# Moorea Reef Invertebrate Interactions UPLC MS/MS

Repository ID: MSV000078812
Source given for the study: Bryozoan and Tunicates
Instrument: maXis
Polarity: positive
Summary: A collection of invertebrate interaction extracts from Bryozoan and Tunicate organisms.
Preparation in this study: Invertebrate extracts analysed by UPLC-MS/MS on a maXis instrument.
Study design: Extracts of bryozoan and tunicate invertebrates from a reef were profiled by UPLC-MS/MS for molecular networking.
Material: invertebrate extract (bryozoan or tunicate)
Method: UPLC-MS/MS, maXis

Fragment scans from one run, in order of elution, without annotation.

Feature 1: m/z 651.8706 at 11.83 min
107.963:32 158.958:37 175.031:33 226.952:100 274.070:34 340.151:39 496.390:32 531.822:34 584.387:33 649.446:40

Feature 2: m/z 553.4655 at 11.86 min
69.946:10 151.057:10 156.834:10 158.964:9 216.920:13 226.955:15 434.881:10 461.285:10 550.628:17 553.460:100

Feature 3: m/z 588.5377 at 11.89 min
127.150:9 211.066:7 226.948:12 230.927:7 282.908:7 283.260:7 284.292:9 557.469:8 585.419:10 588.531:100

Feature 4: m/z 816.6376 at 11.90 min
158.966:40 221.120:33 226.948:100 258.077:40 339.952:35 430.904:50 468.906:33 507.125:35 585.511:33 813.696:39

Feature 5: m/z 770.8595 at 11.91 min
158.961:16 160.968:11 200.856:11 226.949:100 282.979:9 294.939:28 362.926:65 430.913:46 432.918:11 566.878:10

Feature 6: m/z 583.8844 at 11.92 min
106.950:32 183.060:35 226.952:100 242.931:75 243.946:63 250.972:36 252.266:36 311.291:35 311.318:61 548.857:37

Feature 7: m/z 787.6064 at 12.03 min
226.953:69 361.237:38 362.924:58 430.918:41 447.905:43 447.934:49 650.879:54 717.551:42 785.687:53 787.603:100

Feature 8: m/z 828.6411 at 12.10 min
182.130:15 226.955:23 294.322:16 420.883:30 432.913:19 486.986:14 693.589:14 825.692:13 826.718:16 828.632:100

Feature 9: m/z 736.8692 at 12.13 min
158.964:94 226.951:100 362.923:31 430.920:47 430.978:28 490.878:30 566.896:47 733.520:28 733.584:27 734.531:49

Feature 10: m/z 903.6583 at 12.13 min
226.953:84 301.193:14 354.904:13 362.923:42 430.915:100 498.905:27 566.890:15 634.881:19 635.886:15 903.645:17

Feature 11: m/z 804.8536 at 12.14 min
226.950:100 362.925:43 498.897:63 498.936:42 557.057:58 634.879:53 670.991:41 702.834:43 801.535:66 801.757:43

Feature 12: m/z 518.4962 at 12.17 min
123.110:28 158.960:47 226.954:25 249.155:27 265.068:26 280.269:24 360.249:28 467.303:29 479.367:29 518.490:100

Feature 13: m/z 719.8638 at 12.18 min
158.960:27 215.187:27 226.949:100 242.927:49 243.944:29 294.938:37 362.920:66 387.269:30 471.319:29 681.492:29

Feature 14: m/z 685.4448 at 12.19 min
164.002:14 226.949:31 280.998:15 321.160:25 362.918:20 523.480:22 554.834:16 683.495:15 683.604:15 685.436:100

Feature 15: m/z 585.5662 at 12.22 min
158.963:89 218.918:65 226.951:100 242.929:49 311.300:75 369.250:47 492.868:44 518.499:70 519.490:73 583.543:84

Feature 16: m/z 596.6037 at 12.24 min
158.965:4 226.951:6 283.261:5 311.293:35 311.378:4 312.325:37 313.328:12 362.926:5 530.437:4 596.598:100

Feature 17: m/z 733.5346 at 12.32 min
111.085:31 158.962:100 221.135:30 226.947:36 227.978:31 354.319:32 362.920:83 430.910:61 578.487:34 676.461:83

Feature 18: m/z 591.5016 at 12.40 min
119.087:22 148.003:24 203.983:19 205.101:23 226.951:40 283.265:19 298.919:23 326.318:19 568.375:22 591.493:100

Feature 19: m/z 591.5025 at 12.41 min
189.085:86 218.928:66 226.946:78 281.274:100 289.219:67 311.299:100 312.368:86 385.265:86 473.382:95 588.348:72

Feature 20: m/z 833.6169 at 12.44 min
226.950:54 263.122:28 269.094:22 294.931:33 362.925:100 430.916:69 467.300:22 498.899:48 566.894:25 831.597:22

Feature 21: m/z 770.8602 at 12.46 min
146.983:13 226.951:100 227.969:13 294.937:23 362.926:86 363.009:12 430.913:44 498.918:12 767.500:12 767.633:17

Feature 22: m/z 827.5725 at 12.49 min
226.954:26 362.929:24 371.182:15 489.310:15 533.257:17 736.137:16 759.574:100 759.847:15 760.575:74 761.591:15

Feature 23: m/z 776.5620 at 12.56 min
77.879:41 218.920:47 226.948:65 242.147:44 249.108:43 406.962:42 430.906:84 437.193:94 733.535:42 776.551:100

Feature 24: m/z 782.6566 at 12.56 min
134.839:38 226.947:36 253.069:100 254.067:54 271.076:67 272.088:37 294.937:43 430.918:59 498.919:35 507.140:52

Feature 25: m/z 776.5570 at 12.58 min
160.961:40 226.953:100 333.261:40 350.307:38 362.936:53 371.171:67 388.898:49 430.839:40 774.526:49 776.553:71

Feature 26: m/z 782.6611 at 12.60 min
88.080:53 203.072:53 207.065:51 226.950:100 242.929:48 253.072:85 271.084:49 362.924:75 404.913:71 529.086:53

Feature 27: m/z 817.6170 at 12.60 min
184.073:91 270.978:66 281.121:47 338.978:70 362.933:49 420.909:58 430.912:90 759.590:79 814.669:50 817.610:100

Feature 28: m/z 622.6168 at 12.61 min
144.001:28 198.832:22 226.952:100 227.957:23 270.986:22 311.303:38 338.337:36 362.925:40 425.196:23 622.612:85

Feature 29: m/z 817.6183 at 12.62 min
124.036:29 184.072:68 226.951:100 256.262:28 336.159:29 491.221:39 502.874:33 639.878:26 751.563:26 817.616:64

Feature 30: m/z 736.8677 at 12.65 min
226.949:100 227.948:43 253.080:40 294.933:36 362.920:71 430.909:52 490.865:32 498.898:43 721.479:51 734.523:32
